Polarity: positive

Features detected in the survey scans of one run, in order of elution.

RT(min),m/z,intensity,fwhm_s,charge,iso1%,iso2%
1.63,131.053,9.3e0,2,-,-,-
1.64,307.090,1.3e1,6,-,-,-
1.64,153.042,1.1e1,4,-,-,-
1.65,228.972,4.9e1,6,-,-,-
1.65,128.954,2.9e1,19,-,-,-
1.66,337.094,3.3e1,6,-,-,-
1.66,211.968,2.2e1,6,-,-,-
1.66,348.078,2.0e1,4,-,-,-
1.67,256.966,1.7e1,3,-,-,-
1.67,104.106,1.1e1,6,-,-,-
1.67,229.983,1.6e1,2,-,-,-
1.68,275.999,1.2e1,3,-,-,-
1.70,143.043,9.1e0,3,-,-,-
1.73,143.963,1.5e1,5,-,-,-
1.73,145.935,1.7e1,4,-,-,-
1.73,186.968,1.7e1,5,-,-,-
1.73,256.137,1.6e1,4,-,-,-
1.74,127.040,1.2e1,7,-,-,-
1.74,117.935,1.1e1,2,-,-,-
1.76,143.039,1.0e1,3,-,-,-
1.76,160.109,1.0e1,6,-,-,-
1.77,170.089,1.9e1,3,-,-,-
1.78,148.065,1.1e1,4,-,-,-
1.78,121.068,3.5e1,4,-,-,-
1.79,182.089,3.3e1,6,-,-,-
1.79,697.078,1.6e1,4,-,-,-
1.79,613.174,1.4e1,3,-,-,-
1.80,385.093,3.1e1,4,-,-,-
1.80,696.091,2.5e1,5,-,-,-
1.80,556.155,1.4e1,5,-,-,-
1.81,313.573,1.4e1,5,-,-,-
1.81,331.059,1.3e1,4,-,-,-
1.83,128.957,3.9e1,5,-,-,-
1.84,205.040,3.2e1,8,-,-,-
1.85,117.936,9.5e0,3,-,-,-
1.87,166.063,4.8e1,5,-,-,-
1.87,666.073,3.5e1,4,-,-,-
1.87,119.053,3.2e1,4,-,-,-
1.87,261.023,2.2e1,4,-,-,-
1.87,524.204,2.0e1,4,-,-,-
1.87,409.092,1.2e1,3,-,-,-
1.88,298.568,3.0e1,3,-,-,-
1.89,355.083,4.6e1,5,-,-,-
1.89,538.132,3.4e1,4,-,-,-
1.89,189.958,3.1e1,4,-,-,-
1.89,152.063,3.1e1,4,-,-,-
1.89,360.998,1.4e1,5,-,-,-
1.89,199.945,1.3e1,3,-,-,-
1.89,189.001,1.2e1,4,-,-,-
1.89,189.962,4.7e1,5,-,-,-
1.89,241.160,3.8e1,8,-,-,-
1.90,113.968,4.2e1,6,-,-,-
1.90,260.169,2.6e1,2,-,-,-
1.91,142.052,2.3e1,4,-,-,-
1.91,118.089,9.1e0,6,-,-,-
1.92,186.966,2.3e1,5,-,-,-
1.92,142.056,1.5e1,4,-,-,-
1.92,219.054,9.1e0,4,-,-,-
1.93,169.014,1.7e1,5,-,-,-
1.94,169.018,2.3e1,5,-,-,-
1.95,133.110,4.6e1,3,-,-,-
1.96,613.158,1.6e1,5,-,-,-
1.97,260.168,2.6e1,3,-,-,-
1.97,462.255,1.3e1,4,-,-,-
1.99,121.066,1.4e1,3,-,-,-
2.00,102.018,9.1e0,5,-,-,-
2.00,229.159,4.4e1,6,-,-,-
2.00,113.965,3.8e1,5,-,-,-
2.04,116.074,2.7e1,5,-,-,-
2.04,258.149,1.7e1,4,-,-,-
2.04,516.225,1.4e1,4,-,-,-
2.09,114.973,1.4e1,5,-,-,-
2.10,113.969,4.2e1,7,-,-,-
2.10,130.050,9.1e0,6,-,-,-
2.11,246.151,2.2e1,3,-,-,-
2.11,184.063,1.9e1,4,-,-,-
2.12,316.157,1.5e1,3,-,-,-
2.12,201.126,1.2e1,2,-,-,-
2.14,307.075,2.0e1,4,-,-,-
2.15,158.008,2.2e1,4,-,-,-
2.15,112.957,1.1e1,6,-,-,-
2.16,128.952,4.0e1,5,-,-,-
2.16,145.933,1.7e1,9,-,-,-
2.18,338.076,1.0e1,3,-,-,-
2.20,158.006,2.4e1,9,-,-,-
2.22,150.057,4.6e1,3,-,-,-
2.22,117.938,1.0e1,8,-,-,-
2.26,145.939,1.5e1,5,-,-,-
2.27,151.102,1.7e1,3,-,-,-
2.27,203.141,4.5e1,3,-,-,-
2.27,335.142,2.5e1,3,-,-,-
2.27,160.076,2.1e1,3,-,-,-
2.27,323.070,1.5e1,4,-,-,-
2.27,120.082,9.1e0,5,-,-,-
2.28,114.971,1.6e1,9,-,-,-
2.28,193.104,1.2e1,3,-,-,-
2.30,356.032,1.8e1,4,-,-,-
2.33,189.128,3.3e1,3,-,-,-
2.37,145.935,1.7e1,5,-,-,-
2.37,297.111,1.4e1,3,-,-,-
